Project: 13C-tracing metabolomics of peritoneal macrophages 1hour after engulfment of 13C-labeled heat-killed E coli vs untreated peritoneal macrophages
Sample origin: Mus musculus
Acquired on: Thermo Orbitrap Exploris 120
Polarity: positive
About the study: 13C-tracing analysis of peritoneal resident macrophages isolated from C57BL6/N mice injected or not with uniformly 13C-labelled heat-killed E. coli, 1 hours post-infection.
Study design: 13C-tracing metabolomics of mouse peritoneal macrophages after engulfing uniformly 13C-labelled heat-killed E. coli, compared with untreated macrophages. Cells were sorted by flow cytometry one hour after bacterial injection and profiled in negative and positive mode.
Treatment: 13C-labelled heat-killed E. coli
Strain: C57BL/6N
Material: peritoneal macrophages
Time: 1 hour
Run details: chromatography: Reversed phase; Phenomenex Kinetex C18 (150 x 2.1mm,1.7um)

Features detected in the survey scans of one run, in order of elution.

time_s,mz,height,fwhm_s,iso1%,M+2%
235,123.964,1.6e5,10,-,-
235,214.004,9.5e4,3,-,-
235,115.964,1.3e6,8,-,-
235,74.096,8.6e5,20,-,-
235,121.966,2.4e5,5,-,-
235,180.460,2.3e5,15,-,-
235,227.944,1.6e5,2,-,-
235,306.892,1.2e5,2,-,-
235,150.014,2.0e5,7,-,-
235,361.222,1.3e5,4,-,-
236,117.025,1.6e5,3,-,-
236,187.959,1.2e5,2,-,-
236,102.509,1.1e5,2,-,-
236,172.991,1.1e5,9,-,-
236,114.972,2.8e5,4,-,-
236,101.012,1.6e5,5,-,-
236,154.475,1.2e5,2,-,-
236,112.520,7.1e5,4,-,-
236,163.965,1.3e5,2,-,-
236,88.004,1.2e5,2,-,-
236,121.023,1.1e5,4,-,-
236,234.460,1.1e5,3,-,-
237,137.038,2.1e5,3,-,-
237,153.998,1.2e5,5,-,-
237,89.002,1.1e5,4,-,-
237,103.956,1.0e5,2,-,-
237,313.929,2.3e5,1,-,-
237,132.978,1.9e5,5,-,-
237,381.800,1.2e5,8,-,-
237,323.866,1.1e5,8,-,-
237,160.965,1.0e5,3,-,-
237,281.248,9.3e4,5,-,-
237,114.972,4.0e5,2,-,-
237,155.987,3.2e5,8,-,-
237,143.040,1.8e5,17,-,-
237,163.491,1.5e5,5,-,-
237,115.017,1.3e5,6,-,-
237,255.939,1.1e5,8,-,-
237,305.894,1.0e5,8,-,-
237,250.973,8.8e4,2,-,-
237,89.011,3.9e5,4,-,-
237,203.463,3.5e5,10,-,-
237,78.500,2.6e5,1,-,-
237,187.958,1.9e5,4,-,-
237,139.018,1.4e5,7,-,-
237,117.025,1.3e5,6,-,-
237,316.891,7.1e4,8,-,-
238,168.484,5.4e5,11,-,-
238,193.504,1.2e5,5,-,-
238,148.471,9.7e4,2,-,-
238,119.029,5.5e5,2,-,-
238,91.009,1.9e5,3,-,-
238,112.020,7.8e4,3,-,-
238,191.968,2.5e5,13,-,-
238,261.465,1.7e5,9,-,-
238,119.517,1.7e5,4,-,-
238,426.218,1.4e5,8,-,-
238,119.514,1.3e5,3,-,-
238,182.496,1.3e5,3,-,-
238,332.911,1.2e5,2,-,-
238,96.515,1.1e5,2,-,-
238,118.943,9.3e4,2,-,-
238,329.919,3.2e5,5,-,-
238,363.790,1.8e5,10,-,-
238,140.951,1.2e5,8,-,-
238,252.401,1.1e5,5,-,-
238,184.992,8.9e4,4,-,-
238,241.884,8.1e4,2,-,-
239,302.896,2.4e5,6,-,-
239,135.970,1.1e5,4,-,-
239,142.956,9.4e4,6,-,-
239,111.023,3.9e5,2,-,-
239,188.458,1.8e5,16,-,-
239,83.536,1.8e5,2,-,-
239,182.994,1.5e5,4,-,-
239,101.011,1.3e5,5,-,-
239,172.994,1.1e5,9,-,-
239,224.992,1.0e5,1,-,-
239,133.033,1.0e5,4,-,-
239,157.477,9.7e4,2,-,-
239,182.989,4.5e5,2,-,-
239,114.972,3.6e5,2,-,-
239,105.016,2.3e5,3,-,-
239,87.506,1.1e5,5,-,-
239,118.017,7.8e4,3,-,-
240,299.913,8.1e5,15,-,-
240,194.458,1.5e5,12,-,-
240,155.003,1.2e5,11,-,-
240,163.965,1.1e5,4,-,-
240,119.523,1.1e5,3,-,-
240,102.509,9.1e4,5,-,-
240,111.522,1.6e6,4,-,-
240,112.520,6.2e5,4,-,-
240,111.023,4.8e5,7,-,-
240,143.959,3.0e5,2,-,-
240,163.990,2.5e5,4,-,-
240,92.504,1.7e5,5,-,-
240,111.985,1.4e5,8,-,-
240,312.943,1.4e5,5,-,-
240,339.860,1.1e5,3,-,-
240,238.420,1.0e5,4,-,-
240,404.816,4.9e5,15,-,-
240,170.985,1.2e5,2,-,-
240,132.004,8.9e4,2,-,-
240,136.062,8.5e4,4,-,-
240,252.944,7.8e4,2,-,-
240,201.999,7.7e4,1,-,-
240,81.521,1.2e6,7,-,-
240,149.956,3.2e5,5,-,-
240,133.975,1.8e5,8,-,-
240,172.996,1.7e5,7,-,-
240,91.009,1.5e5,2,-,-
240,220.444,1.5e5,11,-,-
240,83.038,1.5e5,2,-,-
240,456.168,9.8e4,2,-,-
241,248.902,1.5e5,7,-,-
241,256.263,1.1e5,5,-,-
241,232.961,1.1e5,2,-,-
241,134.477,9.5e4,5,-,-
241,210.471,9.1e4,4,-,-
241,188.000,8.3e4,3,-,-
241,328.909,6.9e4,3,-,-
241,90.507,1.5e6,2,-,-
241,156.976,6.5e5,14,-,-
241,119.029,3.9e5,3,-,-
241,156.507,1.5e5,2,-,-
241,206.938,1.4e5,14,-,-
241,160.965,1.2e5,2,-,-
241,114.022,1.1e5,4,-,-
241,149.940,8.7e4,3,-,-
241,217.998,4.1e5,15,-,-
241,154.987,1.9e5,9,-,-
241,449.814,1.8e5,11,-,-
241,195.102,1.8e5,2,-,-
241,217.003,1.4e5,17,-,-
241,136.463,1.3e5,8,-,-
241,225.987,1.1e5,4,-,-
241,481.982,8.5e4,2,-,-
242,147.971,1.4e6,12,-,-
242,182.980,2.5e5,8,-,-
242,170.469,1.7e5,6,-,-
242,173.956,1.6e5,16,-,-
242,249.957,1.4e5,9,-,-
242,247.966,1.3e5,5,-,-
242,155.978,1.2e5,7,-,-
242,101.011,1.9e5,6,-,-
242,154.979,1.3e5,3,-,-
242,154.486,9.6e4,4,-,-
242,242.035,9.2e4,11,-,-
242,127.980,7.9e4,1,-,-
242,114.972,6.0e5,10,-,-
242,146.973,2.7e5,3,-,-
242,96.961,2.6e5,3,-,-
242,211.438,1.4e5,5,-,-
242,148.472,1.4e5,6,-,-
242,119.517,1.1e5,5,-,-
242,290.913,9.4e4,4,-,-
242,135.945,8.8e4,10,-,-
242,173.985,7.8e4,5,-,-
242,304.892,1.6e6,21,-,-
242,90.507,1.3e6,8,-,-
242,204.967,7.3e5,19,-,-
242,184.961,3.2e5,9,-,-
242,146.961,1.6e5,4,-,-
242,278.897,1.6e5,10,-,-
242,194.983,1.2e5,9,-,-
242,158.957,1.1e5,4,-,-
242,220.936,8.6e4,2,-,-
242,128.971,8.5e4,12,-,-
242,160.960,8.4e4,4,-,-
242,163.940,7.9e4,2,-,-
242,69.495,7.1e4,2,-,-
243,130.967,1.3e6,22,-,-
243,201.008,3.2e5,16,-,-
243,169.998,2.1e5,12,-,-
243,190.993,1.8e5,9,-,-
243,297.917,1.5e5,9,-,-
243,104.031,1.1e5,3,-,-
243,160.965,1.1e5,7,-,-
243,221.994,7.9e4,2,-,-
243,219.019,7.6e4,2,-,-
243,306.892,1.8e5,5,-,-
243,294.863,1.8e5,21,-,-
243,117.935,1.7e5,9,-,-
243,120.025,1.7e5,3,-,-
243,332.887,1.1e5,5,-,-
243,208.971,9.6e4,2,-,-
243,119.957,9.5e4,3,-,-
243,355.876,9.3e4,3,-,-
243,356.863,9.1e4,10,-,-
243,276.897,1.1e6,22,-,-
243,125.536,1.2e5,4,-,-
243,157.477,1.0e5,2,-,-
243,331.915,6.6e4,5,-,-
244,234.957,8.5e5,32,-,-
244,154.995,1.9e5,5,-,-
244,132.004,1.1e5,8,-,-
244,157.976,9.9e4,4,-,-
244,170.961,8.0e4,3,-,-
244,112.520,4.6e5,2,-,-
